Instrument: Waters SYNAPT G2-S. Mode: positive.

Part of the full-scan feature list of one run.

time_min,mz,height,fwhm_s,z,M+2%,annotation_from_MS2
3.58,267.119,3.3e3,28,-,-,
3.58,191.106,1.7e3,24,-,-,
3.58,130.050,1.7e3,16,-,-,
3.58,209.116,1.3e3,36,-,-,
3.58,129.067,1.1e3,24,-,-,
3.58,131.951,5.6e2,115,-,-,
3.58,117.935,4.4e2,95,-,-,
3.66,344.242,9.4e3,13,-,-,
3.66,302.195,6.9e3,16,-,-,
3.66,151.075,2.4e3,20,-,-,
3.66,191.143,1.8e3,24,-,-,
3.66,231.137,7.2e2,31,-,-,
3.66,277.143,5.1e2,23,-,-,
3.71,130.065,1.5e4,16,-,-,
3.71,369.151,8.9e3,16,1,-,
3.71,267.122,8.3e3,23,-,-,
3.71,483.145,7.6e3,15,-,-,
3.71,249.112,2.7e3,20,-,-,
3.71,274.201,1.4e3,23,-,-,
3.71,173.079,1.2e3,20,-,-,
3.71,209.153,9.8e2,23,-,-,
3.71,153.127,9.1e2,16,-,-,
3.71,165.054,7.9e2,12,-,-,
3.71,316.212,7.7e2,36,-,-,
3.71,231.101,6.8e2,56,-,-,
3.79,383.130,1.7e4,15,-,-,
3.79,167.106,5.3e3,15,-,-,
3.79,185.116,3.1e3,20,-,-,
3.79,273.075,2.4e3,20,-,-,
3.79,481.130,2.3e3,12,-,-,
3.79,207.101,1.8e3,15,-,-,
3.79,121.101,1.8e3,15,-,-,
3.79,385.140,1.5e3,23,-,-,
3.79,118.065,1.4e3,15,-,-,
3.79,223.096,1.2e3,24,-,-,
3.79,305.185,6.6e2,39,-,-,
3.79,124.956,3.9e2,76,-,-,
3.85,103.054,9.9e3,12,-,-,
3.85,251.127,4.6e3,16,-,-,
3.85,233.116,4.1e3,16,-,-,
3.85,425.142,3.3e3,24,1,-,
3.85,149.059,2.0e3,15,-,-,
3.85,137.060,1.6e3,23,-,-,
3.85,443.153,1.4e3,20,-,-,
3.85,113.986,1.3e3,36,-,-,
3.85,265.105,8.9e2,28,-,-,
3.85,189.091,8.4e2,56,-,-,
3.85,343.137,7.9e2,12,-,-,
3.85,215.107,6.3e2,23,-,-,
3.85,423.126,5.5e2,52,-,-,
3.91,199.180,1.5e3,20,-,-,
3.99,142.966,1.1e3,95,-,-,
3.99,312.082,6.5e2,56,-,-,
3.99,179.070,4.9e2,20,-,-,
4.04,195.912,8.6e2,87,-,-,
4.04,326.195,7.7e2,13,-,-,
4.04,235.169,7.6e2,24,-,-,
4.12,333.129,1.1e3,21,-,-,
4.18,215.128,4.4e2,20,-,-,
4.26,409.146,7.6e2,31,1,-,
4.31,328.211,1.7e3,12,-,-,
4.37,173.056,8.1e2,23,-,-,
4.45,175.075,5.0e2,31,-,-,
4.51,113.940,1.3e3,24,-,-,
4.64,311.084,2.4e4,16,1,-,
4.64,171.102,1.7e3,20,-,-,
4.64,165.092,1.0e3,24,-,-,
4.64,119.061,5.5e2,23,-,-,
4.72,293.138,1.2e3,20,-,-,
4.78,125.986,2.4e3,61,-,-,
4.78,167.070,1.8e3,24,-,-,
4.78,126.971,1.5e3,61,-,-,
4.78,171.149,8.6e2,61,-,-,
4.78,207.101,4.5e2,34,-,-,
4.84,330.227,2.3e4,20,-,-,
4.84,135.117,8.4e2,20,-,-,
4.84,411.160,7.1e2,23,-,-,
4.84,253.143,4.6e2,15,-,-,
4.84,195.138,4.1e2,28,-,-,
4.84,166.084,4.0e2,41,-,-,
4.91,369.151,8.6e3,16,1,-,
4.91,311.148,1.7e3,16,-,-,
4.91,265.143,1.7e3,20,-,-,
4.91,431.121,1.6e3,23,-,-,
4.91,153.127,1.2e3,16,-,-,
4.91,233.075,1.1e3,23,-,-,
4.91,247.132,1.1e3,16,-,-,
4.91,193.121,9.6e2,12,-,-,
4.91,107.085,7.3e2,16,-,-,
4.91,305.185,6.3e2,28,-,-,
4.91,180.101,5.9e2,20,-,-,
4.91,117.935,4.4e2,36,-,-,
4.91,124.956,4.1e2,61,-,-,
4.97,203.106,1.3e3,21,-,-,
4.97,209.117,1.3e3,27,-,-,
4.97,263.127,1.3e3,24,-,-,
4.97,141.983,4.4e2,61,-,-,
5.05,303.086,1.1e4,16,1,-,
5.05,177.054,5.2e2,24,-,-,
5.11,137.987,1.8e3,61,1,-,
5.11,114.971,7.4e2,61,-,-,
5.11,237.185,6.5e2,22,-,-,
5.11,195.064,5.6e2,27,-,-,
5.11,114.066,4.9e2,46,-,-,
5.18,286.200,6.4e5,11,1,1,
5.18,227.127,1.8e4,19,1,-,
5.18,144.102,2.0e3,61,-,-,
5.18,125.096,1.2e3,11,-,-,
5.18,172.976,8.8e2,61,-,-,
5.18,101.940,4.3e2,51,-,-,
5.18,100.957,4.2e2,61,-,-,
5.24,225.148,1.2e3,61,-,-,
5.24,149.023,6.7e2,42,-,-,
5.24,158.961,5.6e2,61,-,-,
5.24,297.167,5.0e2,23,-,-,
5.24,122.060,4.9e2,50,-,-,
5.29,141.959,1.6e3,61,-,-,
5.29,113.964,1.3e3,61,-,-,
5.29,235.169,9.4e2,15,-,-,
5.29,131.950,6.6e2,61,-,-,
5.36,299.127,6.4e3,16,-,-,
5.36,330.227,2.3e3,18,-,-,
5.36,142.966,1.1e3,61,-,-,
5.41,463.155,2.1e4,25,-,-,
5.41,151.075,8.5e3,22,-,-,
5.41,265.143,8.1e3,30,-,-,
5.41,247.132,4.4e3,16,-,-,
5.41,485.139,1.4e3,22,-,-,
5.41,409.145,4.6e2,27,-,-,
5.49,170.060,1.2e4,12,-,-,
5.49,497.140,5.9e3,16,-,-,
5.49,281.116,3.4e3,16,1,-,
5.49,133.064,1.4e3,25,-,-,
5.49,425.141,6.6e2,16,-,-,
5.49,115.964,4.0e2,46,-,-,
5.55,163.075,2.3e3,16,-,-,
5.55,245.079,1.5e3,16,-,-,
5.55,144.992,5.8e2,27,-,-,
5.55,156.076,5.2e2,30,-,-,
5.55,173.078,4.8e2,42,-,-,
5.61,118.086,1.0e3,61,-,-,
5.61,193.122,3.8e2,15,-,-,
5.68,227.126,1.1e3,12,-,-,
5.68,247.096,7.3e2,15,-,-,
5.68,249.112,5.1e2,12,-,-,
5.96,229.086,1.1e3,15,-,-,
5.96,301.141,8.5e2,23,-,-,
5.96,145.066,6.6e2,31,-,-,
5.96,217.105,4.5e2,25,-,-,
6.07,251.066,4.9e3,12,-,-,
6.15,217.071,1.1e3,28,-,-,
6.15,217.036,4.0e2,40,-,-,
6.21,312.090,3.6e4,28,-,-,
6.21,223.080,6.1e3,20,-,-,
6.21,360.131,1.4e3,23,-,-,
6.21,281.061,1.2e3,12,-,-,
6.21,118.039,1.1e3,28,-,-,
6.21,237.053,1.1e3,35,-,-,
6.21,113.918,1.1e3,23,-,-,
6.21,133.048,9.2e2,23,-,-,
6.21,233.060,8.9e2,28,-,-,
6.21,219.050,6.2e2,23,-,-,
6.21,135.027,5.7e2,23,-,-,
6.21,139.057,5.7e2,32,-,-,
6.21,141.927,3.9e2,23,-,-,
6.21,195.834,3.9e2,23,-,-,
6.29,271.097,4.9e3,20,1,-,
6.29,398.095,3.7e3,21,-,-,
6.29,410.998,3.3e3,17,-,-,
6.29,195.060,2.3e3,13,-,-,
6.29,437.005,1.7e3,17,-,-,
6.29,299.081,1.3e3,20,-,-,
6.29,195.040,9.8e2,37,-,-,
6.29,145.044,9.3e2,23,-,-,
6.29,151.052,9.2e2,23,-,-,
6.29,235.038,9.2e2,23,-,-,
6.29,171.081,8.0e2,23,-,-,
6.29,148.965,7.4e2,23,-,-,
6.29,177.057,7.0e2,37,-,-,
6.29,159.053,6.9e2,23,-,-,
6.29,118.018,6.8e2,23,-,-,
6.29,243.077,6.2e2,28,-,-,
6.29,161.032,4.9e2,20,-,-,
6.29,156.015,4.7e2,23,-,-,
6.29,163.047,4.5e2,23,-,-,
6.29,209.068,4.0e2,35,-,-,
6.29,179.036,3.9e2,17,-,-,
6.35,310.077,9.5e5,13,1,-,
6.35,358.115,2.1e4,20,1,-,
6.35,251.027,1.9e4,13,-,-,
6.35,364.974,1.0e4,17,-,-,
6.35,149.037,5.6e3,17,-,-,
6.35,121.053,5.0e3,17,-,-,
6.35,505.038,4.3e3,20,-,-,
6.35,165.025,3.6e3,17,-,-,
6.35,167.040,3.3e3,13,-,-,
6.35,253.094,3.1e3,20,-,-,
6.35,288.044,2.7e3,23,-,-,
6.35,279.047,2.5e3,23,-,-,
6.35,354.086,1.4e3,12,-,-,
6.35,263.058,1.1e3,20,-,-,
6.35,277.031,9.7e2,23,-,-,
6.35,239.068,7.5e2,35,-,-,
6.35,127.061,6.8e2,20,-,-,
6.35,311.960,6.5e2,20,-,-,
6.35,147.058,6.3e2,23,-,-,
6.35,233.025,5.7e2,23,-,-,
6.35,203.062,5.6e2,20,-,-,
6.35,170.028,5.4e2,23,-,-,
6.35,203.098,5.3e2,23,-,-,
6.35,128.011,4.7e2,20,-,-,
6.43,129.998,1.7e3,23,-,-,
6.43,141.902,1.4e3,23,-,-,
6.43,172.907,1.3e3,23,-,-,
6.43,191.030,7.5e2,15,-,-,
6.43,193.045,5.3e2,20,-,-,
6.43,204.005,5.3e2,23,-,-,
6.43,114.021,3.9e2,23,-,-,
6.49,344.106,3.4e3,12,-,-,
6.49,125.936,2.0e3,23,-,-,
6.49,413.013,2.0e3,12,-,-,
6.49,123.068,1.5e3,15,-,-,
6.49,265.074,1.2e3,12,-,-,
6.49,139.932,9.9e2,20,-,-,
6.49,221.066,7.4e2,28,-,-,
6.49,151.015,5.7e2,12,-,-,
6.49,211.064,5.1e2,25,-,-,
6.49,452.993,4.5e2,20,-,-,
6.55,273.111,9.8e2,20,-,-,
6.68,314.232,1.5e5,12,1,-,
6.68,326.232,1.9e3,16,-,-,
6.68,118.086,1.0e3,59,-,-,
6.68,439.193,8.4e2,16,-,-,
6.68,223.168,7.7e2,20,-,-,
6.68,109.101,7.0e2,32,-,-,
6.68,177.126,5.8e2,16,-,-,
6.68,301.216,4.8e2,36,-,-,
6.68,219.137,4.5e2,44,-,-,
6.68,533.268,4.5e2,36,-,-,
6.68,263.163,4.3e2,23,-,-,
6.68,161.096,3.9e2,32,-,-,
6.68,249.112,3.9e2,16,-,-,
6.76,149.096,2.3e3,20,-,-,
6.76,125.986,1.6e3,60,-,-,
6.76,121.101,1.5e3,16,-,-,
6.76,131.085,1.2e3,16,-,-,
6.76,235.169,1.1e3,16,-,-,
6.76,213.146,8.8e2,13,-,-,
6.76,171.149,8.0e2,82,-,-,
6.76,178.123,7.2e2,16,-,-,
6.76,118.065,5.6e2,36,-,-,
6.76,107.086,4.5e2,28,-,-,
6.76,195.910,4.2e2,41,-,-,
6.76,453.208,4.1e2,16,-,-,
6.82,358.258,1.1e5,13,-,-,
6.82,357.278,3.6e3,20,-,-,
6.82,219.174,2.9e3,16,-,-,
6.82,391.135,2.2e3,20,-,-,
6.82,165.091,1.6e3,16,-,-,
6.82,319.189,8.7e2,16,-,-,
6.82,201.164,7.1e2,28,-,-,
6.82,435.198,7.0e2,16,-,-,
6.82,110.009,6.0e2,36,-,-,
6.82,193.123,5.2e2,28,-,-,
6.90,316.248,1.6e4,23,-,-,
6.90,161.132,2.6e3,15,-,-,
6.90,179.143,2.5e3,20,-,-,
6.90,283.242,2.5e3,15,-,-,
6.90,413.176,1.7e3,28,-,-,
6.90,441.207,1.5e3,20,-,-,
6.90,175.148,1.5e3,20,-,-,
6.90,135.117,1.2e3,36,-,-,
6.90,382.257,1.0e3,23,-,-,
6.90,189.163,8.0e2,33,-,-,
6.90,105.070,6.2e2,28,-,-,
6.90,149.132,5.8e2,28,-,-,
6.90,267.122,4.7e2,20,-,-,
6.96,209.117,3.7e4,16,-,-,C12H17O3+
6.96,251.127,1.6e4,12,-,-,
6.96,261.109,1.6e3,31,-,-,
6.96,303.193,8.2e2,20,-,-,
6.96,126.972,6.7e2,31,-,-,
6.96,485.233,4.3e2,25,-,-,
7.01,255.210,6.2e4,15,-,-,C19H27+
7.01,273.221,2.4e4,20,-,-,
7.01,328.247,1.8e4,15,-,-,
7.01,449.251,4.6e3,28,-,-,
7.01,437.213,2.5e3,15,-,-,
7.01,173.132,2.1e3,23,-,-,
7.01,203.179,2.0e3,15,-,-,
7.01,159.117,1.8e3,20,-,-,
7.01,145.102,1.7e3,15,-,-,
7.01,147.117,1.5e3,32,-,-,
7.01,232.996,1.4e3,15,-,-,
7.01,341.249,1.3e3,15,-,-,
7.01,133.101,8.4e2,32,-,-,
7.01,265.179,7.0e2,32,-,-,
7.01,213.163,6.5e2,20,-,-,
7.01,379.211,5.4e2,20,-,-,
7.09,163.148,6.5e2,36,-,-,
7.15,414.299,1.2e4,33,-,-,
7.15,357.278,3.3e3,28,-,-,
7.15,339.267,6.6e2,31,-,-,
7.23,257.226,3.1e3,16,-,-,
7.23,342.263,2.1e3,16,1,-,
7.23,355.262,1.5e3,28,-,-,
7.37,145.954,3.9e2,77,-,-,
7.42,105.033,4.2e2,16,-,-,
7.48,144.991,3.9e2,47,-,-,
7.56,245.078,7.9e2,13,-,-,
7.63,108.068,4.3e2,20,-,-,
7.71,115.964,1.3e3,105,-,-,
7.80,350.253,6.0e2,27,-,-,
7.84,316.320,7.1e3,13,-,-,
7.84,143.959,6.8e2,105,-,-,
7.87,297.216,1.8e3,17,-,-,
7.87,282.277,3.9e2,28,-,-,
7.92,239.161,1.5e3,16,-,-,
8.00,133.063,1.0e3,85,-,-,
8.06,307.185,5.9e2,20,-,-,
8.10,139.988,2.3e3,143,-,-,
8.22,117.959,5.8e2,117,-,-,
8.25,141.983,1.0e3,105,-,-,
8.25,273.109,7.4e2,7,-,-,
8.25,124.964,5.6e2,98,-,-,
8.26,332.330,7.0e3,9,1,-,
8.46,100.957,1.2e3,102,1,-,
8.52,100.510,8.1e2,73,-,-,
8.60,365.134,7.1e3,11,-,-,
8.60,105.033,4.5e2,26,-,-,
8.65,335.218,6.4e2,24,-,-,
8.65,269.209,5.5e2,26,-,-,
8.71,351.098,1.3e4,12,-,-,
8.71,590.387,1.4e3,15,-,-,
8.84,546.371,3.9e2,11,-,-,
9.06,375.248,7.5e2,10,-,-,
9.11,368.424,3.9e2,7,-,-,
9.33,297.239,4.6e3,8,-,-,
9.33,341.265,4.4e3,12,1,-,
9.33,429.317,1.9e3,12,-,-,
9.55,311.255,5.3e3,16,1,-,
9.55,355.283,1.8e3,30,-,-,
9.55,327.228,1.1e3,27,-,-,
9.55,256.263,7.1e2,16,-,-,
9.60,355.279,4.9e2,28,-,-,
9.60,125.082,4.4e2,39,-,-,
9.68,140.082,2.2e3,228,-,-,
9.74,359.239,4.7e2,37,-,-,
9.74,282.221,3.8e2,17,-,-,
9.78,282.279,5.4e2,36,-,-,
9.78,141.959,5.0e2,65,-,-,
9.78,209.154,4.5e2,28,-,-,
9.84,550.626,2.8e3,9,-,-,
9.84,551.629,1.7e3,12,-,-,
9.84,226.151,5.0e2,138,-,-,
9.89,122.071,1.5e3,231,1,-,
9.89,217.104,7.3e2,47,-,-,
9.89,333.062,4.6e2,118,-,-,
9.93,369.296,1.9e3,16,-,-,
9.99,141.086,4.0e2,20,-,-,
10.08,154.097,4.5e2,31,-,-,
10.10,156.076,6.3e2,120,-,-,
10.35,108.068,4.9e2,59,-,-,
10.35,242.924,4.7e2,28,-,-,
10.46,125.083,6.9e2,54,-,-,
10.56,429.239,2.5e3,12,-,-,
10.56,413.264,1.0e3,19,-,-,
10.56,173.079,8.8e2,77,-,-,
10.68,242.926,6.0e2,21,-,-,
10.68,251.235,4.1e2,21,-,-,
10.84,338.341,1.7e3,6,-,-,
10.96,137.082,1.2e3,239,-,-,
10.96,230.144,5.7e2,55,1,-,
10.96,121.063,4.5e2,92,-,-,
11.00,457.269,1.1e3,21,1,-,
11.13,179.092,1.9e3,180,-,-,
11.13,144.982,6.9e2,55,-,-,
11.13,362.928,3.9e2,44,-,-,
11.40,133.063,1.9e3,261,-,-,
11.40,685.199,7.0e2,24,1,-,
11.40,107.060,5.0e2,14,-,-,
11.45,684.198,7.7e2,11,-,-,
11.50,223.205,4.4e2,19,-,-,
11.53,137.071,4.3e2,11,-,-,
11.59,120.056,4.0e2,62,-,-,
11.63,610.181,2.4e3,11,1,41,
11.63,109.076,7.4e2,186,-,-,
11.65,144.102,5.1e2,27,-,-,
11.72,312.083,1.5e3,190,-,-,
11.72,135.066,3.8e2,91,-,-,
11.80,170.096,1.2e3,256,-,-,
11.87,229.141,4.2e3,257,-,-,
11.87,123.055,1.1e3,168,-,-,
11.91,136.050,4.8e2,29,-,-,
12.06,232.896,3.9e2,100,-,-,
12.11,237.221,7.1e2,186,-,-,
12.11,273.167,4.8e2,29,-,-,
12.18,685.431,1.3e3,9,-,-,
12.18,663.451,1.2e3,8,-,-,
12.18,701.407,6.2e2,9,-,-,
